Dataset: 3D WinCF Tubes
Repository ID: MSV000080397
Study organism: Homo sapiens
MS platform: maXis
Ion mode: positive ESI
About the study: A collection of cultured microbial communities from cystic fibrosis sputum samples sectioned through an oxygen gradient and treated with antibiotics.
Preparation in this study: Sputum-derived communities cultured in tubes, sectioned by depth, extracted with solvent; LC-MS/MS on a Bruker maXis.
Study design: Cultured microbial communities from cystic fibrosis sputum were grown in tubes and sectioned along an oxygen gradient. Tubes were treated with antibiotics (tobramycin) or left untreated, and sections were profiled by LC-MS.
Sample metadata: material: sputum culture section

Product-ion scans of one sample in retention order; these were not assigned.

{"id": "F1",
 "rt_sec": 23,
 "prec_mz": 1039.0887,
 "mz_values": [100.0732,101.0594,103.1201,106.1211,116.0673,118.0849,119.0863,314.1069,422.0967,502.8265,510.3340,613.3970,684.8878,922.0096,923.0042,924.0143,964.6576],
 "intensity_values": [7.5,14.2,6.3,5.4,10.3,100.0,13.1,6.3,5.0,5.7,6.3,5.6,5.1,29.6,19.0,3.9,5.6]}

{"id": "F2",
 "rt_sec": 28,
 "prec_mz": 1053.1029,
 "mz_values": [86.0942,120.0343,121.0624,132.1036,136.0612,137.0590,138.0934,175.0001,220.0381,241.9402,583.4590,913.5050,922.0092,923.0176,923.1821,924.0187],
 "intensity_values": [2.6,2.8,2.2,6.6,12.0,2.5,3.2,3.0,2.3,3.1,3.0,3.0,100.0,23.9,2.8,5.2]}

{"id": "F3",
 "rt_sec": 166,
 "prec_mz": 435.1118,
 "mz_values": [81.0311,86.0637,112.0545,115.0838,120.0801,129.1051,136.0601,137.0577,138.0432,147.1141,159.0879,161.0648,175.0944,175.1549,177.9998,179.0037,191.0840,197.1352,201.0744,213.0806,213.1154,216.0854,217.1360,220.0014,231.1215,245.0732,255.1485,279.1763,289.1774,298.1237,314.0695,324.1385,333.1111,362.0035,366.1948,394.0916],
 "intensity_values": [7.5,13.8,15.2,10.2,8.4,9.6,100.0,15.5,10.4,9.0,8.4,9.9,9.2,8.7,7.7,9.2,8.1,9.0,11.4,7.7,8.7,14.0,8.3,7.5,9.2,7.5,8.6,7.8,8.0,9.5,7.8,7.7,8.6,9.5,7.5,8.7]}

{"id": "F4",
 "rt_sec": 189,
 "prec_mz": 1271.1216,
 "mz_values": [106.0633,160.0399,161.0420,164.0503,174.0535,192.0442,204.1006,211.0686,312.1406,350.1177,350.1653,350.2181,351.1165,352.1097,353.1139,366.1528,372.0954,390.0765,502.1892,554.2654,562.1980,900.2753,921.9899,922.0322,923.0103,924.0070,954.7552,1022.0084,1027.4426,1053.1265,1055.3402,1062.2224,1078.1088,1119.6075,1173.1581,1174.6156],
 "intensity_values": [5.8,7.3,8.0,5.5,5.4,7.7,6.8,9.2,9.5,100.0,10.7,6.3,28.7,6.1,10.4,6.0,7.0,6.5,5.7,6.1,7.0,5.4,8.4,6.7,5.3,8.5,5.4,5.7,9.8,9.1,10.1,7.3,10.8,9.5,8.5,9.0]}

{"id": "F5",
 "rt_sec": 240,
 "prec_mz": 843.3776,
 "mz_values": [112.0377,150.9777,179.0702,197.1129,226.0664,241.7950,300.1591,346.1079,422.6771,441.1718,484.9448,496.7519,531.2094,540.1764,542.9890,574.1815,582.1733,593.3829,599.8649,616.2808,630.8795,642.2794,652.2422,698.9432,721.8253,722.6319,724.0327,765.9308,786.1092,825.9271,828.8718,835.1503,839.1015,839.3434,840.5855,843.3720],
 "intensity_values": [13.0,8.9,8.3,9.7,12.0,13.8,8.2,8.3,10.5,13.6,15.5,13.2,12.4,12.2,8.3,8.9,8.5,8.3,7.2,8.5,9.1,9.3,8.0,11.1,11.7,7.6,11.3,9.1,9.1,12.6,11.3,12.4,11.3,15.1,9.9,100.0]}

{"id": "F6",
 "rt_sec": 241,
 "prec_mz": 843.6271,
 "mz_values": [108.9494,158.0967,191.1583,220.1401,250.0589,267.1428,270.1141,353.2002,390.7958,395.1817,423.9288,433.8293,531.2967,541.9568,584.4396,591.0950,661.5149,679.4163,706.5792,715.8298,717.9907,734.5492,754.8149,761.5145,763.5180,764.9303,770.3718,785.4297,832.7798,835.8401,838.8658,840.9686,841.0493,841.4413,841.9316,843.6307],
 "intensity_values": [22.5,15.8,18.4,21.5,20.3,14.9,15.8,22.5,15.2,18.7,15.2,22.5,15.8,16.8,25.0,15.8,20.9,15.2,14.9,19.9,19.6,22.8,15.5,18.7,19.6,19.6,18.0,18.4,17.1,16.1,18.4,16.8,22.5,16.5,15.5,100.0]}

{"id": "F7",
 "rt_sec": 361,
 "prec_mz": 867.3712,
 "mz_values": [176.0610,202.1034,261.0436,397.1161,423.8302,437.1892,453.1661,453.2791,454.1708,455.1672,456.1666,457.1785,470.7747,477.7834,539.1602,585.1025],
 "intensity_values": [2.8,2.4,2.1,2.4,2.7,2.9,100.0,2.0,21.9,18.4,4.5,2.1,2.1,2.6,2.8,2.3]}

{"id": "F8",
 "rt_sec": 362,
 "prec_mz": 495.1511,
 "mz_values": [59.9029,95.0852,107.0816,123.1182,140.0144,152.0272,177.0726,177.1705,195.0391,229.0649,233.0535,235.1064,239.0609,240.9826,264.1520,269.0628,273.1607,275.9770,302.9239,303.1193,303.2907,305.3644,307.1525,317.0449,318.9839,337.7857,346.2150,348.9166,378.9250,398.3331,437.1927,437.2679,438.1921,439.2006,457.1461,471.1628],
 "intensity_values": [6.1,5.2,11.5,9.4,9.6,9.8,6.5,8.7,9.4,9.1,16.8,11.5,7.6,9.6,13.3,5.7,7.6,10.7,9.1,11.5,5.4,6.3,10.5,6.8,7.8,10.7,11.5,8.7,8.5,10.9,100.0,12.0,37.5,8.7,8.7,10.0]}

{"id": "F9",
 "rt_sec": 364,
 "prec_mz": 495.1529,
 "mz_values": [84.0780,98.9759,108.9929,111.1054,124.9880,128.0682,131.0776,135.0006,141.1245,145.0719,161.0976,169.0993,170.9916,174.9944,181.1323,184.0737,228.1183,252.9180,259.0658,284.1840,301.8317,304.1292,304.9791,333.1184,336.0928,343.9957,417.0885,437.1938,438.1965,438.2413,439.1939,439.6615,444.3841],
 "intensity_values": [10.6,7.1,7.6,6.7,6.7,9.1,8.0,6.7,9.7,11.7,8.8,6.7,8.2,8.5,7.7,7.6,5.9,3.5,6.2,6.8,3.6,7.0,8.3,9.9,4.7,6.1,5.5,100.0,24.4,3.9,8.2,4.4,7.6]}

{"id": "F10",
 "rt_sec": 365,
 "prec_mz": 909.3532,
 "mz_values": [147.0780,252.0715,265.1903,282.0635,297.2869,298.2817,355.2802,415.2152,416.2244,424.1825,435.7150,437.0937,437.1942,437.2641,437.3629,438.1985,438.2983,439.2042,453.1653,455.2104,465.5363,469.9816,490.1369,491.1381,491.5686,492.1364,493.1294,494.1503,495.1522,496.1605,497.1453,499.1649,500.1604,583.0706,629.5471,773.0497],
 "intensity_values": [5.2,6.8,5.6,5.3,5.4,5.8,5.3,4.5,5.0,5.9,7.4,6.7,100.0,5.6,6.5,36.3,7.2,16.3,6.1,5.0,6.7,4.8,4.8,20.5,4.5,6.4,5.7,4.5,23.3,5.6,15.8,26.1,4.5,4.5,5.3,6.1]}

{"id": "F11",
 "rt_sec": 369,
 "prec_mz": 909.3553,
 "mz_values": [103.0313,184.0792,358.7057,368.8245,375.1927,419.1780,433.7133,437.0813,437.1938,438.1983,438.2677,438.2948,439.1963,440.8920,441.2095,471.1762,471.2668,479.2056,485.3522,489.1327,490.1438,491.1342,491.2867,494.1371,494.2520,494.3730,495.1524,495.4636,496.1554,496.3022,497.1433,498.1555,499.1635,500.1701,698.6964,868.3682],
 "intensity_values": [5.0,4.7,5.7,4.8,4.3,4.6,3.7,5.5,100.0,52.9,4.1,5.4,7.9,3.7,3.8,4.1,3.7,3.9,4.9,6.3,3.7,17.6,3.6,4.4,4.5,4.4,18.3,3.7,3.7,4.1,4.5,4.1,22.2,6.2,5.2,3.8]}

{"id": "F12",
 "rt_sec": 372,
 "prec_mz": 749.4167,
 "mz_values": [104.0609,115.0732,119.0802,135.0872,138.0526,178.1669,184.0739,186.0777,194.1657,303.1236,331.2780,334.1715,335.2173,336.2496,337.0995,337.1761,341.3097,349.0803,361.2740,364.1020,416.2072,436.0761,437.1942,438.1975,439.1980,442.8728,443.0067,459.1761,460.1734,482.8809,487.1537,605.5510,610.1327,617.9846,659.1292,707.5093],
 "intensity_values": [8.3,12.6,10.8,14.0,8.2,12.1,27.0,7.4,10.1,10.1,7.6,7.8,11.5,7.6,10.5,10.6,10.6,7.3,14.4,7.4,9.4,13.8,100.0,52.0,17.4,15.4,7.4,9.9,9.6,8.7,7.4,20.4,9.9,8.0,7.4,7.8]}

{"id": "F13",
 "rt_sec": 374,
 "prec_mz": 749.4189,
 "mz_values": [91.0372,140.0874,151.1462,168.0617,175.1233,184.0717,223.0547,239.2331,311.1160,335.2316,337.1945,338.2317,339.2927,362.2872,390.0295,415.2069,429.8385,437.1930,437.3055,438.1890,439.2031,440.9427,441.9193,463.1715,465.0686,476.1988,530.1651,537.1220,547.0262,605.5424,611.1296,617.0753,639.4711,676.1244,699.8734,705.5909],
 "intensity_values": [13.7,17.4,10.0,9.8,10.9,37.7,9.1,11.1,13.1,10.2,9.6,11.8,13.7,12.2,12.4,9.8,9.1,100.0,12.6,13.7,13.5,12.4,9.1,14.2,10.2,12.4,10.0,12.9,13.7,14.8,9.1,14.2,9.6,12.9,9.4,13.3]}

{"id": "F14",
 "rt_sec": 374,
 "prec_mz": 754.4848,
 "mz_values": [138.0573,147.1552,184.0703,184.9432,201.1326,219.8069,227.1287,245.0733,264.1393,268.9163,277.0647,288.9219,307.7732,308.9216,316.2174,334.8913,336.1075,340.2895,341.3648,361.2627,363.3020,402.2189,429.9500,435.8685,437.1930,438.1958,439.1969,440.2088,483.9648,600.7465,601.3264,612.9149,631.0792,631.6336,692.8969,720.3413],
 "intensity_values": [4.7,5.1,7.2,6.0,8.4,5.1,6.6,6.5,8.3,5.2,6.6,5.7,8.9,8.4,6.8,6.9,5.8,4.8,6.9,5.0,5.0,5.8,5.3,4.5,100.0,37.1,14.5,5.2,4.6,5.5,7.8,4.6,5.3,4.6,5.7,5.6]}

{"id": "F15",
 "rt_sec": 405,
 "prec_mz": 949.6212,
 "mz_values": [104.1065,105.1222,210.1831,279.9741,290.1667,316.9778,435.8187,456.2076,459.2552,476.2727,477.3665,478.3263,491.2072,496.3394,496.4228,497.3445,517.4225,518.3229,519.3360,519.4003,520.3217,520.3839,521.3456,570.2490,632.9932,677.4226,686.0851,726.4844,747.0576,756.5304,801.3138,835.7191,845.3029,944.9902,945.6014,946.6103],
 "intensity_values": [22.8,10.1,10.6,7.3,6.9,8.6,6.9,7.3,8.1,10.3,6.9,8.3,6.8,100.0,6.9,27.4,10.5,33.8,11.7,10.5,7.8,8.3,8.6,9.6,9.5,7.8,7.4,10.1,7.4,7.1,10.3,7.3,7.4,6.9,6.8,7.4]}

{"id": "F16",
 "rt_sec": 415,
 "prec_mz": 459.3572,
 "mz_values": [118.0780,121.1029,132.9781,134.1106,153.0537,154.9408,185.0866,187.1477,191.1776,192.9572,203.1166,205.1900,242.2807,246.9285,254.1368,262.9261,271.2392,288.1894,291.0751,299.2095,309.1105,321.0789,327.1556,332.2195,343.1964,345.2322,347.1407,366.1609,380.3236,397.3780,401.1634,401.2469,419.2555,419.3288,432.9934,459.3549],
 "intensity_values": [5.8,9.9,8.5,12.4,10.3,5.6,7.9,9.5,11.2,9.7,9.5,7.4,6.7,11.9,8.5,10.6,5.4,7.7,7.4,6.7,10.8,6.1,11.3,7.9,9.2,6.7,13.9,5.9,5.8,4.9,11.9,8.3,6.1,10.8,10.8,100.0]}

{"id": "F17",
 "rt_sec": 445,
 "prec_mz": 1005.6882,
 "mz_values": [104.1421,105.1080,184.0720,245.1015,265.2585,287.8014,338.2795,342.2948,351.1932,486.9170,487.2785,488.4095,524.3710,525.3692,525.4754,526.2874,526.3698,530.2160,536.3535,546.3541,547.3498,549.0930,553.7983,559.2239,606.3091,618.9983,636.2436,648.2938,715.4471,751.5037,782.5456,796.6114,808.5671,809.1155,822.0987,944.0256],
 "intensity_values": [11.3,8.8,15.3,8.3,11.3,8.9,7.9,9.9,7.1,7.4,9.8,8.6,100.0,20.7,7.4,18.9,30.3,12.1,9.8,33.2,9.6,10.1,8.8,7.6,6.7,8.1,8.6,9.1,9.3,8.6,7.2,8.6,6.9,9.1,7.1,9.1]}

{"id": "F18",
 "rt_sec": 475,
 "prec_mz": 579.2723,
 "mz_values": [85.0615,119.0867,123.0829,140.0638,147.0852,150.9287,192.1185,198.9002,200.0654,236.9418,237.1162,241.1524,242.9244,246.2290,249.9549,273.1410,274.9904,298.3192,313.1669,321.0429,327.1408,343.2181,351.1853,365.1646,391.2946,395.3523,425.2391,435.2667,436.2460,446.2044,448.1675,476.9711,561.2551,564.2726,576.4268,579.2743],
 "intensity_values": [12.4,9.2,13.1,8.7,10.9,14.8,10.5,11.4,12.7,11.8,9.8,10.5,8.1,12.7,8.7,11.6,11.1,11.1,12.9,10.0,9.8,35.4,13.3,12.7,11.6,13.1,14.4,12.2,8.7,14.4,9.4,8.5,9.2,14.6,9.4,100.0]}

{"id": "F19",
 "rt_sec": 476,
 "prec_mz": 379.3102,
 "mz_values": [79.0517,87.9718,98.1076,123.1161,124.9314,131.0230,133.1018,135.0006,148.0003,182.0794,182.1289,183.0844,184.0710,184.0926,195.0891,198.1329,264.2685,271.1277,280.1171,293.2324,309.3409,314.6780,331.2055,343.2089,344.2576,359.3495,361.0057,369.6723,376.0748,377.3210,379.3094],
 "intensity_values": [11.4,9.4,8.6,8.1,9.7,11.8,14.2,13.0,4.4,19.8,10.3,12.7,10.8,8.5,9.6,5.5,8.3,10.1,12.3,10.5,9.2,7.2,9.7,8.1,8.3,11.8,8.8,4.4,10.1,7.7,100.0]}

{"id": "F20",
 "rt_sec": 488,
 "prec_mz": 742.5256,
 "mz_values": [81.0686,86.0950,105.0711,134.0874,136.0697,138.0594,146.9814,164.0066,177.1096,184.0743,186.0612,187.0821,195.1251,261.1270,264.2683,306.2870,308.2958,311.3227,341.2579,341.3020,400.2276,406.8683,413.2566,500.3021,576.3885,577.5193,599.4993,600.4926,601.5131,603.5312,604.5441,605.5435,606.3179,606.5606,683.4893,684.4852],
 "intensity_values": [18.4,15.7,18.4,12.7,15.2,21.3,14.0,12.7,12.3,94.6,13.2,14.2,13.2,14.0,12.7,14.7,12.3,14.7,15.2,22.3,13.7,13.0,12.7,17.7,12.3,16.4,22.3,18.1,12.5,100.0,21.6,79.4,14.2,14.2,17.4,14.5]}

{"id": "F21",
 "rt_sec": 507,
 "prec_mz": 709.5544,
 "mz_values": [129.1028,149.1295,165.1624,184.0709,185.0782,186.0695,219.1767,234.1535,275.0599,339.2855,347.0368,349.2697,352.2592,353.2000,353.2672,353.3075,354.2695,354.3142,358.0508,363.2793,367.3865,370.8466,378.3110,378.3412,379.2791,379.3343,380.2876,381.2971,381.3282,384.1905,466.1025,565.5485,567.5323,613.4810,669.5196,705.4433],
 "intensity_values": [11.4,8.8,11.7,26.6,14.3,8.0,9.6,9.6,8.4,8.4,8.8,10.0,8.2,13.5,100.0,11.2,32.3,8.4,10.2,9.2,10.2,9.2,11.7,9.2,79.4,14.9,14.1,8.0,8.6,11.7,11.2,20.2,8.0,9.0,11.4,9.4]}

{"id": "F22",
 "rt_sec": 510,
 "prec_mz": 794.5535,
 "mz_values": [117.0887,123.1162,146.9815,184.0735,185.0785,195.0282,237.1226,267.2649,290.1398,304.9655,309.1070,333.2348,339.2879,392.1370,427.0698,438.4872,495.3841,496.4006,535.4375,536.4427,599.4972,605.5391,606.5569,607.5511,608.5500,617.5244,635.5193,653.5524,658.4486,677.4556,733.5045,737.4653,738.5392,759.5246,774.5762,776.5452],
 "intensity_values": [8.1,8.1,9.3,100.0,19.6,8.1,8.7,12.7,8.4,8.8,8.5,8.8,10.0,9.1,8.7,10.3,8.2,8.5,18.0,11.6,8.4,27.0,13.7,18.4,8.5,17.4,11.8,10.2,11.2,8.5,9.7,8.8,9.0,9.4,8.2,9.0]}

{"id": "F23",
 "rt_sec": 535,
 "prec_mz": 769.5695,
 "mz_values": [73.9015,103.8482,164.0043,184.0715,185.0711,203.1761,209.1528,242.2776,266.1723,386.3172,448.7028,463.2961,475.2802,531.5489,542.2023,563.4915,563.5389,588.5173,603.5273,606.5589,627.5360,628.5392,629.5463,630.5445,670.6110,673.2956,696.5021,709.5283,711.5110,714.5436,734.7704,753.5760,756.5662,758.5444,766.5804,767.5623],
 "intensity_values": [7.9,7.6,7.0,100.0,6.6,6.9,10.2,6.5,7.0,6.1,7.0,6.3,7.4,6.5,7.7,6.6,6.1,6.3,6.3,6.1,29.8,13.5,12.4,7.6,6.4,6.3,6.5,8.5,6.7,7.0,6.1,7.0,13.7,8.4,14.1,14.4]}

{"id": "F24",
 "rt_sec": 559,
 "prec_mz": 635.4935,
 "mz_values": [102.8559,115.0796,137.1363,151.0925,175.1339,177.0887,184.0684,217.9336,222.1799,236.1624,237.1072,250.1783,251.1805,252.1875,252.2698,259.1779,264.2666,266.1754,275.1357,278.2108,282.3206,298.3069,301.1346,307.2016,308.2163,357.2163,362.3063,364.3031,366.2673,376.3989,438.3164,443.3331,472.4067,480.3507,574.4055,633.4573],
 "intensity_values": [16.4,14.9,12.3,11.1,11.1,32.1,24.1,14.9,12.8,12.5,13.0,100.0,20.0,11.8,11.8,13.7,42.4,16.6,14.2,15.4,16.6,13.0,16.1,16.1,11.1,11.8,12.3,11.1,12.8,12.5,12.8,11.3,11.3,15.4,11.1,14.0]}

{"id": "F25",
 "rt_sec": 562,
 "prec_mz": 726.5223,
 "mz_values": [115.0711,131.0822,133.0858,157.1034,160.9312,184.0711,184.0989,186.1235,188.1033,193.1450,199.1219,219.0119,232.2199,274.1804,291.2231,303.2668,306.2794,313.1989,337.2753,339.2898,340.2932,349.2542,358.2728,358.7772,363.1809,390.2807,407.2986,523.3773,587.4698,587.5501,588.5246,589.5505,616.4487,646.9833,685.4312,722.5938],
 "intensity_values": [12.9,14.0,13.1,15.2,19.5,100.0,20.9,31.5,13.8,19.1,12.9,13.6,12.6,13.1,19.8,15.9,13.1,13.1,31.0,26.0,12.4,13.3,12.6,12.4,16.6,18.8,42.5,13.3,18.4,23.0,14.3,43.0,13.8,13.6,16.6,19.8]}

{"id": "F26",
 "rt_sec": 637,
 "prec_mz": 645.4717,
 "mz_values": [91.0506,109.0844,119.0998,141.1246,147.0154,147.1094,175.0998,180.1093,219.1208,231.1217,252.2610,262.2271,263.7842,264.2701,265.2682,277.2369,282.2713,289.1688,314.2766,323.2018,335.2236,352.2557,353.2525,367.1734,391.2439,440.1622,483.1389,484.3762,507.3915,507.4173,508.4089,568.3996,625.5239,642.4925,643.4741,645.4730],
 "intensity_values": [8.6,10.8,12.5,12.1,11.2,10.3,12.3,14.2,11.6,12.9,10.1,9.2,9.6,32.7,11.2,8.6,9.7,12.9,8.6,9.4,13.8,10.1,10.1,10.7,12.3,10.1,9.7,8.8,8.6,16.0,19.3,9.9,9.2,10.1,10.1,100.0]}

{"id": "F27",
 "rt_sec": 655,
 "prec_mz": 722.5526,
 "mz_values": [84.0890,90.9766,115.0732,153.1274,169.0348,176.1456,176.9855,184.0749,185.0703,200.1162,224.1011,233.1781,257.1848,265.2858,279.3027,392.2314,422.3136,423.8755,441.2387,447.2973,458.3417,474.2751,493.9206,549.3118,577.5044,591.0756,605.3793,605.5558,605.8098,606.3726,650.4820,666.4728,701.1682,718.8484,720.5297,722.5535],
 "intensity_values": [9.2,7.3,7.3,7.7,8.2,8.1,9.6,39.3,13.0,7.3,7.4,14.4,8.1,9.6,9.1,8.0,8.0,7.1,9.8,8.0,8.5,7.4,9.2,7.7,7.3,7.6,7.4,11.3,8.0,8.2,7.8,9.6,7.4,7.3,7.7,100.0]}

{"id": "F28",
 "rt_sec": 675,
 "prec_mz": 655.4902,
 "mz_values": [133.0842,160.1302,161.1330,168.0026,168.0335,173.1508,188.1497,190.1126,252.2680,264.2695,265.2681,265.3069,283.2567,289.0335,299.3023,310.3243,319.2186,326.9434,335.2559,341.1849,341.3025,354.2657,375.2505,449.2628,506.8870,560.4419,562.3730,588.5213,588.5556,590.8099,595.5156,611.5183,618.6094,652.6080,653.5935,655.4900],
 "intensity_values": [12.9,10.4,8.6,8.2,8.6,10.7,10.9,10.4,11.9,10.9,10.0,9.6,8.8,11.7,8.4,10.7,10.5,10.2,21.3,8.2,8.2,9.8,9.8,8.2,8.8,11.5,9.2,9.0,8.6,9.0,8.6,9.0,10.0,10.9,9.6,100.0]}

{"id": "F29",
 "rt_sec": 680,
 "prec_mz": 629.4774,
 "mz_values": [115.0884,117.0695,127.1119,133.0173,144.0970,153.1252,233.0086,248.2426,277.2126,283.2787,289.2571,293.2092,298.0248,300.0633,314.2839,317.2039,318.2100,324.1535,335.2741,339.2911,351.2533,352.9318,353.2680,357.1193,428.2132,509.2626,528.5199,545.3458,559.3798,591.4150,591.5939,599.2626,627.4636,627.5670,627.6486,629.4756],
 "intensity_values": [10.4,10.0,8.8,8.3,7.7,7.2,7.5,7.1,17.0,8.7,8.8,8.2,7.2,9.5,7.7,12.7,10.9,7.4,8.0,8.0,7.5,8.8,7.4,7.9,6.9,9.0,12.5,7.7,8.5,7.9,9.0,8.0,7.7,13.3,9.0,100.0]}

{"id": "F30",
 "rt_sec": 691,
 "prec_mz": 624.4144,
 "mz_values": [105.0671,124.0885,147.1213,155.1089,185.1324,197.0738,216.9339,233.1719,261.2170,263.8969,264.2708,269.2488,277.2498,278.2238,282.2787,283.2832,291.2138,337.2526,439.2043,440.2589,448.2980,495.2640,495.3438,496.2697,497.2704,513.2571,551.3254,551.4443,552.3326,552.4144,575.4979,585.9442,591.4908,607.3965,608.3984,622.0330],
 "intensity_values": [15.7,12.9,13.3,11.4,10.3,11.8,11.4,11.0,10.8,15.9,32.7,12.7,12.5,10.5,18.1,10.3,10.8,10.1,37.6,11.2,10.3,100.0,18.1,18.3,11.2,13.5,86.0,12.3,19.8,11.4,11.4,11.6,10.5,34.6,30.8,12.3]}

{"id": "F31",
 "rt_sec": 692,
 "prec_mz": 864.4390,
 "mz_values": [81.0329,117.0864,119.0835,121.1630,129.0531,133.0710,133.0800,135.0839,146.9863,184.0683,216.9163,261.1881,277.2035,278.2702,283.0206,283.1394,285.0626,334.9967,339.1865,371.2025,407.2014,414.2515,418.2178,424.3214,427.2441,428.2565,429.2473,430.2603,432.2198,591.4957,621.4977,646.5532,710.3669,728.9240,861.4224,864.4349],
 "intensity_values": [12.0,10.9,54.4,9.6,12.5,12.4,10.7,11.3,10.5,10.0,10.1,9.2,10.0,11.1,11.6,12.5,9.8,9.4,20.7,13.1,10.5,12.7,10.0,9.6,13.6,13.8,49.4,11.3,11.3,9.6,12.0,10.0,11.4,10.0,10.5,100.0]}

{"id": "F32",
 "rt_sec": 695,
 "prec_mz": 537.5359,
 "mz_values": [90.9728,102.0892,149.1198,152.1671,155.0918,166.8246,180.8490,211.0919,213.0111,223.0667,225.0007,239.1019,248.9882,250.2507,254.2572,256.2694,258.8036,262.2525,263.0389,268.1900,281.0491,281.2953,282.0525,282.2795,283.2818,297.1705,299.0623,299.3018,300.0592,300.3077,301.0485,312.9422,321.1323,326.9830,344.9737,359.0220],
 "intensity_values": [10.5,11.2,11.6,9.5,10.0,11.4,11.4,10.0,11.1,17.0,9.7,10.2,9.9,10.0,17.5,9.9,11.1,19.4,10.2,10.0,24.8,16.8,9.7,100.0,28.7,10.5,22.8,26.0,12.4,22.6,9.4,9.4,10.5,10.2,23.1,13.9]}

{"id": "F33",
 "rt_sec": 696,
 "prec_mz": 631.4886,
 "mz_values": [96.0802,123.1093,147.1188,155.1113,158.9599,163.1451,174.9338,184.0735,189.0722,257.2454,259.0495,264.2747,314.2795,317.2172,321.2458,323.3192,336.2856,351.2522,366.3771,375.2423,415.2430,422.2885,423.3635,461.2693,493.4341,585.3954,602.4474,612.4812,615.4803,616.5663,628.4708,628.5961,629.3669,629.4782,629.6511,631.4901],
 "intensity_values": [10.2,11.2,13.4,10.6,12.6,9.6,9.6,10.6,12.4,9.3,11.2,9.8,12.2,14.2,12.0,11.6,10.8,10.6,9.3,18.9,11.2,11.0,9.3,9.4,13.4,13.0,11.0,9.4,10.4,12.2,9.4,10.0,18.3,21.7,10.0,100.0]}

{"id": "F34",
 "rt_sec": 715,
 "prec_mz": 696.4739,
 "mz_values": [87.0551,94.0819,111.1180,112.1198,117.0875,121.0602,179.1820,226.1232,231.0762,265.7150,299.0546,324.2925,406.3517,412.9822,419.2354,455.2017,456.1946,511.2562,512.2582,513.2797,525.4432,525.6209,532.5021,567.3226,568.3267,577.5063,623.3881,624.3914,624.5047,625.3810,645.3702,682.4557,693.6663,693.9595,694.6222,694.8080],
 "intensity_values": [12.5,12.9,10.4,12.7,12.3,10.6,15.0,12.3,12.9,14.0,16.5,13.8,11.7,10.4,10.4,19.5,11.0,60.4,36.6,21.8,13.8,13.1,12.3,100.0,49.1,12.3,80.5,24.2,14.6,10.6,39.0,12.3,11.2,11.0,25.2,15.5]}

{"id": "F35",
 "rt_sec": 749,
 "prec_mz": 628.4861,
 "mz_values": [80.9451,85.0981,97.0960,119.0691,190.9242,226.9443,242.2831,242.9209,253.1040,264.2784,265.1833,270.9897,279.2289,280.2663,282.3233,284.8373,297.3411,313.2825,314.2755,354.3358,355.0674,355.2811,360.6916,371.1138,379.2998,416.9903,467.4500,516.2780,560.5001,560.6335,561.5040,562.5052,590.5668,593.5076,623.8975,626.6412],
 "intensity_values": [13.9,11.0,10.6,12.0,7.9,13.0,11.8,12.4,9.0,12.8,11.8,12.2,9.8,13.0,9.6,8.6,10.0,11.4,9.6,9.0,8.1,10.0,8.3,9.8,9.8,12.2,8.8,8.1,100.0,12.4,29.7,15.7,10.4,8.6,8.3,9.6]}

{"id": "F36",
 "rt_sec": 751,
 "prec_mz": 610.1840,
 "mz_values": [117.0914,147.0668,149.0437,150.0458,167.0571,221.0840,222.0880,223.0685,225.0447,239.0936,240.0939,265.0177,266.9997,268.9935,281.0523,285.0078,286.0061,299.0630,300.0635,301.0594,326.9687,341.0052,344.9797,355.0701,356.0714,357.0682,374.0870,375.0746,401.9841,415.0367,416.0333,418.9999,419.9914,471.1979,489.0563,606.5595],
 "intensity_values": [4.9,20.9,16.2,5.2,6.8,25.7,9.6,6.7,8.6,28.9,15.1,4.6,22.2,5.6,13.3,34.2,8.4,32.0,9.6,5.0,4.9,4.8,4.8,100.0,24.1,24.3,7.4,7.0,5.8,12.8,5.6,14.3,6.2,5.1,9.5,4.5]}

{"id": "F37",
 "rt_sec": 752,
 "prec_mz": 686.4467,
 "mz_values": [111.1119,117.0910,137.1039,137.1365,184.2171,187.9428,205.1077,250.1316,259.1527,277.1976,291.0992,300.2768,311.2921,313.2768,318.2184,319.2239,369.3483,397.3191,436.8327,460.2766,480.2688,495.3671,529.0044,560.5020,561.4994,562.5119,565.5982,589.3043,601.4348,641.5050,650.6250,651.5024,668.5079,673.4821,684.5698,684.6331],
 "intensity_values": [12.2,8.3,10.7,10.7,11.1,9.2,9.8,9.2,9.2,8.7,9.0,8.5,14.7,9.2,10.9,9.2,10.4,8.7,13.6,10.4,9.4,8.7,9.8,100.0,71.0,9.8,9.8,11.7,9.2,8.9,8.9,8.5,10.9,8.9,12.8,8.7]}

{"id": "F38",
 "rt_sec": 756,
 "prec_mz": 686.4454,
 "mz_values": [82.9426,87.0439,117.0907,133.1064,178.0581,196.9036,233.0232,255.1452,289.1550,301.2966,307.2646,309.1905,310.3241,312.2987,317.2007,336.1620,386.3011,392.3925,407.1854,415.1744,440.1993,457.4395,474.9936,497.1461,551.3071,560.4968,561.5030,562.5096,601.5406,619.5162,620.5169,627.5583,648.6221,668.6348,683.4996,684.5810],
 "intensity_values": [12.2,16.6,13.1,14.7,10.6,12.4,10.6,10.4,10.6,8.3,8.3,12.0,9.4,14.1,7.8,9.9,9.0,13.1,12.4,10.6,10.1,8.3,9.7,8.1,9.0,100.0,71.2,10.6,12.7,10.4,12.9,13.6,8.3,13.1,11.7,8.8]}

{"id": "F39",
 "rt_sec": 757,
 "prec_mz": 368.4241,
 "mz_values": [95.0850,97.0982,123.0962,123.1161,136.0883,172.1007,184.0871,197.1184,215.1224,283.2665,312.3303,324.2350,324.3261,325.3169,325.3671,349.3327,366.3089,368.4219],
 "intensity_values": [11.9,9.3,23.5,8.3,15.4,14.3,8.8,13.3,15.0,7.1,10.2,12.6,13.1,10.2,11.4,12.1,15.2,100.0]}

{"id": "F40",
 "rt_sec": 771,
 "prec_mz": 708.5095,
 "mz_values": [147.0107,155.1315,163.0007,184.0781,193.0816,307.1043,363.0978,378.8947,439.1957,439.2606,449.9628,450.3888,485.1642,495.2627,496.2716,516.8896,551.3293,552.3290,553.3419,560.4977,563.5384,589.5016,607.3896,608.3911,609.3893,623.0259,639.5060,645.5858,647.6666,648.3143,663.4556,664.4556,666.4578,703.9454,705.4369,705.5496],
 "intensity_values": [8.3,12.2,10.5,9.7,11.9,10.2,8.5,8.0,10.0,7.5,7.7,8.3,9.6,50.5,9.9,8.5,100.0,40.7,10.8,7.7,10.8,8.9,98.6,20.8,18.8,7.7,8.5,10.0,8.1,7.7,32.4,40.3,9.4,8.5,7.7,8.9]}
